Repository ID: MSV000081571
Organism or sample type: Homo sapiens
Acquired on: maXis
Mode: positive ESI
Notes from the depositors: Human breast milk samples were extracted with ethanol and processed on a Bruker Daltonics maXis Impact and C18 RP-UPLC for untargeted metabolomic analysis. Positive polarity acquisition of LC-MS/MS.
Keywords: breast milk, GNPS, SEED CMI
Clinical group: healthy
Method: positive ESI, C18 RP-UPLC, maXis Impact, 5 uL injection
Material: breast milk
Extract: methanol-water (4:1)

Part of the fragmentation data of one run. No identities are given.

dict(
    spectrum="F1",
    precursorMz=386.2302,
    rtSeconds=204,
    mzs=[140.082, 185.125, 197.102, 197.152, 214.130, 252.084, 285.201, 286.207, 312.210, 313.198],
    intensities=[113, 85, 999, 86, 507, 79, 95, 81, 132, 189]
)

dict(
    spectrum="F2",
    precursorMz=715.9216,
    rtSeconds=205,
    mzs=[198.123, 226.118, 257.123, 275.133, 355.162, 372.189, 373.193, 622.871, 623.370, 648.445],
    intensities=[331, 999, 155, 152, 243, 914, 161, 214, 194, 181]
)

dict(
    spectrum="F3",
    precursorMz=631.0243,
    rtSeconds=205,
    mzs=[198.125, 200.106, 201.087, 226.118, 339.162, 354.175, 453.251, 467.261, 552.319, 566.329],
    intensities=[448, 622, 483, 633, 288, 999, 558, 414, 671, 508]
)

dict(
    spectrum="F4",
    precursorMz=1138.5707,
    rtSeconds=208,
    mzs=[138.056, 168.065, 169.070, 186.077, 204.086, 366.138, 367.139, 512.198, 804.425, 862.483],
    intensities=[499, 515, 97, 222, 853, 999, 99, 92, 90, 75]
)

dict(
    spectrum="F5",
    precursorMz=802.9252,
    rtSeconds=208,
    mzs=[183.149, 198.123, 226.118, 230.114, 231.097, 248.123, 327.166, 345.176, 346.178, 436.256],
    intensities=[81, 129, 564, 100, 81, 140, 104, 999, 148, 89]
)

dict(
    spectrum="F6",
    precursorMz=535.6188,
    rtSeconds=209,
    mzs=[115.086, 183.147, 198.122, 208.107, 226.118, 260.108, 321.195, 339.202, 345.177, 377.218],
    intensities=[147, 193, 180, 246, 999, 147, 139, 175, 293, 142]
)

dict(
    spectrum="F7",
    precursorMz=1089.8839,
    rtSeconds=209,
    mzs=[138.055, 168.066, 186.077, 204.087, 366.140, 367.142, 407.171, 569.222, 967.495, 968.501],
    intensities=[409, 454, 223, 430, 999, 174, 66, 66, 61, 60]
)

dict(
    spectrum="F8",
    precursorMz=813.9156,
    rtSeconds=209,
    mzs=[226.120, 327.161, 345.177, 346.181, 598.301, 802.401, 804.911, 805.412, 805.906, 813.918],
    intensities=[523, 162, 999, 296, 140, 180, 400, 264, 235, 309]
)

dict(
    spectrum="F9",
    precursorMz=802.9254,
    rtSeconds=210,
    mzs=[183.149, 198.122, 226.119, 230.113, 231.099, 248.123, 327.167, 328.153, 345.175, 346.180],
    intensities=[114, 109, 697, 92, 99, 124, 99, 98, 999, 142]
)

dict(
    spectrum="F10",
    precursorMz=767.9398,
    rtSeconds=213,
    mzs=[183.149, 211.145, 226.118, 354.178, 453.249, 606.331, 606.831, 660.347, 759.412, 767.938],
    intensities=[602, 874, 477, 423, 282, 407, 297, 691, 254, 999]
)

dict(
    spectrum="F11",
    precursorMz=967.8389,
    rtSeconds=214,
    mzs=[126.055, 144.065, 168.068, 186.077, 204.085, 205.089, 366.141, 572.819, 691.341, 804.442],
    intensities=[309, 171, 217, 514, 999, 164, 602, 123, 133, 137]
)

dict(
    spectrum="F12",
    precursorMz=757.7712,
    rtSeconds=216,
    mzs=[198.124, 226.119, 226.153, 354.177, 383.203, 453.249, 606.329, 660.347, 661.347, 663.410],
    intensities=[211, 747, 178, 360, 319, 195, 387, 999, 341, 203]
)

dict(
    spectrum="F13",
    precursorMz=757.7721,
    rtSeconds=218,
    mzs=[159.113, 226.118, 354.177, 383.204, 400.230, 606.329, 606.830, 660.346, 661.350, 663.414],
    intensities=[260, 792, 413, 228, 209, 399, 217, 999, 373, 213]
)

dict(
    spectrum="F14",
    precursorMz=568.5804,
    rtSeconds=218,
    mzs=[115.087, 159.113, 198.124, 226.118, 226.154, 233.129, 243.145, 354.177, 383.205, 400.229],
    intensities=[188, 807, 314, 999, 237, 224, 179, 361, 416, 291]
)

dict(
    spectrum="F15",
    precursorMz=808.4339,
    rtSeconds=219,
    mzs=[183.148, 211.144, 252.108, 280.165, 427.711, 448.230, 476.236, 578.266, 691.353, 729.403],
    intensities=[531, 590, 587, 681, 582, 533, 726, 736, 999, 617]
)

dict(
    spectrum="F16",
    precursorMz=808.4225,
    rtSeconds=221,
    mzs=[136.073, 169.132, 183.148, 205.115, 427.705, 448.222, 476.230, 578.258, 691.341, 729.391],
    intensities=[553, 485, 584, 696, 688, 526, 603, 715, 999, 491]
)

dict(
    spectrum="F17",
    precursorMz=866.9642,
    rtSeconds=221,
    mzs=[183.148, 211.142, 233.126, 261.120, 298.172, 360.186, 415.249, 589.287, 659.338, 866.962],
    intensities=[171, 207, 311, 489, 210, 267, 265, 290, 188, 999]
)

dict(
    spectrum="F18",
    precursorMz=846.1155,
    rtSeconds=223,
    mzs=[169.131, 205.115, 228.130, 280.161, 282.177, 448.225, 572.320, 691.341, 729.394, 804.425],
    intensities=[769, 807, 766, 898, 705, 740, 791, 704, 999, 958]
)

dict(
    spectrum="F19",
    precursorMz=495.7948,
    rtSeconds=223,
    mzs=[116.070, 183.145, 198.120, 211.140, 226.116, 243.140, 324.225, 354.173, 421.273, 453.239],
    intensities=[341, 334, 277, 595, 844, 255, 255, 999, 150, 331]
)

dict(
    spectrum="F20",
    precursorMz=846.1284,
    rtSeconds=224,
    mzs=[169.133, 183.149, 205.118, 211.145, 228.134, 280.164, 532.779, 691.357, 729.404, 804.439],
    intensities=[752, 686, 681, 820, 672, 999, 695, 805, 694, 804]
)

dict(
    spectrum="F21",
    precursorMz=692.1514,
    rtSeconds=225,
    mzs=[115.088, 130.051, 147.076, 159.115, 198.125, 226.118, 226.158, 227.123, 354.179, 453.247],
    intensities=[319, 269, 296, 667, 423, 999, 308, 303, 674, 502]
)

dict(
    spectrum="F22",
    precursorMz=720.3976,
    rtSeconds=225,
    mzs=[159.111, 198.123, 226.118, 226.154, 227.100, 340.186, 379.199, 478.259, 605.641, 608.379],
    intensities=[686, 531, 999, 303, 322, 293, 226, 193, 274, 304]
)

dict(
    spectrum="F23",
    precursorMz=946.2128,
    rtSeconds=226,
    mzs=[200.103, 218.113, 226.119, 354.177, 414.234, 453.248, 613.861, 663.406, 756.448, 873.555],
    intensities=[332, 491, 897, 862, 999, 385, 315, 292, 271, 337]
)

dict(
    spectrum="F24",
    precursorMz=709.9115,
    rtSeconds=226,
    mzs=[159.113, 200.103, 201.087, 226.119, 226.156, 233.129, 354.177, 380.736, 453.247, 552.317],
    intensities=[391, 368, 299, 999, 190, 245, 625, 182, 401, 262]
)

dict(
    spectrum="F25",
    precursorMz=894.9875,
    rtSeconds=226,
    mzs=[226.118, 309.155, 327.167, 422.241, 436.254, 440.251, 529.298, 530.303, 709.329, 825.426],
    intensities=[476, 237, 326, 158, 126, 141, 999, 166, 123, 252]
)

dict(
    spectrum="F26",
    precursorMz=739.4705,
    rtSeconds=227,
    mzs=[169.134, 197.128, 313.186, 325.186, 396.225, 424.255, 467.292, 495.294, 608.371, 739.468],
    intensities=[435, 490, 253, 566, 633, 570, 251, 505, 277, 999]
)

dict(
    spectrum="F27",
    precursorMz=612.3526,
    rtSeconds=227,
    mzs=[169.133, 197.128, 241.081, 258.108, 325.187, 396.226, 424.257, 495.292, 509.309, 608.379],
    intensities=[457, 443, 506, 576, 767, 999, 436, 958, 765, 701]
)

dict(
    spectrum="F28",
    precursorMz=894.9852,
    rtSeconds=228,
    mzs=[226.118, 309.154, 327.167, 422.238, 440.250, 511.286, 529.299, 530.300, 709.338, 825.430],
    intensities=[466, 226, 326, 185, 207, 147, 999, 242, 194, 309]
)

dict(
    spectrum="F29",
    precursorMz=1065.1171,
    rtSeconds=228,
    mzs=[183.148, 185.164, 226.119, 310.214, 343.197, 354.174, 453.244, 552.312, 853.970, 1065.123],
    intensities=[359, 467, 425, 527, 906, 329, 397, 427, 490, 999]
)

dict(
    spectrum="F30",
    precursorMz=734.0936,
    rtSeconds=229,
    mzs=[183.149, 185.165, 200.103, 201.087, 213.160, 218.113, 226.118, 354.181, 453.246, 552.317],
    intensities=[524, 639, 560, 474, 814, 503, 879, 999, 648, 440]
)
